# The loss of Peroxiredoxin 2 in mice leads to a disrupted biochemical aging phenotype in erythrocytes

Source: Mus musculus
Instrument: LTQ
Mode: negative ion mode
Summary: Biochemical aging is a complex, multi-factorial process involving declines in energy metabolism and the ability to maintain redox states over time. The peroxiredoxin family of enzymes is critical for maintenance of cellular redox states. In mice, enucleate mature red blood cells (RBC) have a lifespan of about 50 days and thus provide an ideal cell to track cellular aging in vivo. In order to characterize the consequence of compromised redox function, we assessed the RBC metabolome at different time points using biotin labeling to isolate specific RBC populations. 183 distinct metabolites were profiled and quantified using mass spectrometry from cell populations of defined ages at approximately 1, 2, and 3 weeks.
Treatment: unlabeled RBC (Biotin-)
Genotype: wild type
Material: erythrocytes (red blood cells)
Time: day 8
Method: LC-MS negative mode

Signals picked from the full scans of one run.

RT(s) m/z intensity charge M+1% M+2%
329 600.9 1.7e4 - - -
329 473.4 1.4e6 1 30 6
329 509.3 4.1e4 - - -
329 533.5 3.1e4 - - -
329 367.4 2.1e4 - - -
329 728.6 1.8e4 - - -
329 423.4 1.7e4 - - -
330 534.6 9.1e4 1 25 13
330 519.5 1.7e4 - - -
330 445.4 1.5e5 - - -
330 330.7 2.9e4 - - -
330 598.0 1.7e4 - - -
330 439.3 1.7e4 - - -
330 232.3 9.6e4 1 27 10
331 281.3 3.5e6 1 20 -
331 326.9 9.0e4 - - -
331 562.9 8.4e4 - - -
331 175.1 2.4e4 - - -
331 820.0 2.3e4 - - -
331 269.3 3.7e5 1 25 4
331 717.5 3.5e4 1 57 -
331 620.6 2.6e4 - - -
331 422.7 1.8e4 - - -
332 331.3 4.2e5 1 27 7
332 351.3 2.0e5 1 32 7
332 359.3 3.5e4 1 29 -
332 300.4 2.3e4 - - -
332 302.5 5.0e5 1 16 -
332 301.5 1.1e5 - - -
332 346.4 8.1e4 1 34 10
332 246.2 4.7e4 1 28 -
332 646.6 3.4e4 1 57 -
332 299.4 2.7e4 - - -
333 404.4 3.0e4 - - -
333 373.4 1.8e4 - - -
333 307.3 1.4e5 1 19 -
333 248.3 1.0e5 - - -
333 806.4 5.9e4 1 80 -
333 249.3 3.2e4 1 24 -
334 403.4 8.9e4 - - -
334 446.4 5.4e4 - - -
334 759.6 4.2e4 - - -
334 517.5 4.1e4 - - -
334 518.5 2.3e4 - - -
334 524.3 5.3e4 1 40 -
334 295.3 3.2e4 1 32 -
334 406.5 2.1e4 - - -
334 205.2 5.6e5 1 19 -
334 500.3 1.5e5 1 24 -
334 339.3 4.4e4 - - -
334 372.5 1.7e4 - - -
335 807.7 6.7e4 - - -
335 559.6 4.1e4 - - -
335 648.7 3.8e4 - - -
335 794.2 3.0e4 - - -
335 314.5 2.4e4 - - -
335 330.7 2.3e4 - - -
335 833.7 6.8e4 - - -
335 873.6 5.1e4 - - -
335 357.3 1.8e4 1 36 -
336 834.5 9.6e4 1 51 -
336 172.3 3.9e4 - - -
336 394.4 3.4e4 1 36 -
336 311.4 3.1e4 - - -
336 447.5 3.0e4 - - -
336 875.6 2.7e4 - - -
336 784.4 2.9e4 - - -
336 167.2 2.2e4 - - -
337 402.3 4.8e4 - - -
337 665.5 4.0e4 - - -
337 738.5 3.5e4 - - -
337 651.5 3.4e4 - - -
337 664.6 3.0e4 - - -
337 649.7 2.8e4 - - -
337 764.5 2.7e4 - - -
337 659.2 2.4e4 - - -
337 362.2 2.2e4 - - -
337 312.4 1.8e4 - - -
337 318.6 2.8e7 1 19 2
337 317.8 8.3e6 - - -
337 637.5 5.1e6 1 29 7
337 635.6 8.3e5 - - -
337 364.2 6.9e5 1 21 4
337 198.1 7.4e4 - - -
337 416.4 3.9e4 - - -
337 379.3 3.6e4 - - -
337 532.1 3.6e4 - - -
337 650.6 3.5e4 - - -
337 528.5 3.1e4 1 16 -
337 765.2 2.9e4 - - -
337 378.3 2.7e4 - - -
337 792.5 2.6e4 - - -
337 417.4 2.5e4 - - -
337 356.5 2.2e4 - - -
337 301.3 2.2e4 - - -
337 861.1 1.9e4 - - -
337 127.1 1.7e4 - - -
337 438.4 1.7e4 - - -
337 376.6 1.7e4 - - -
337 228.3 1.7e4 - - -
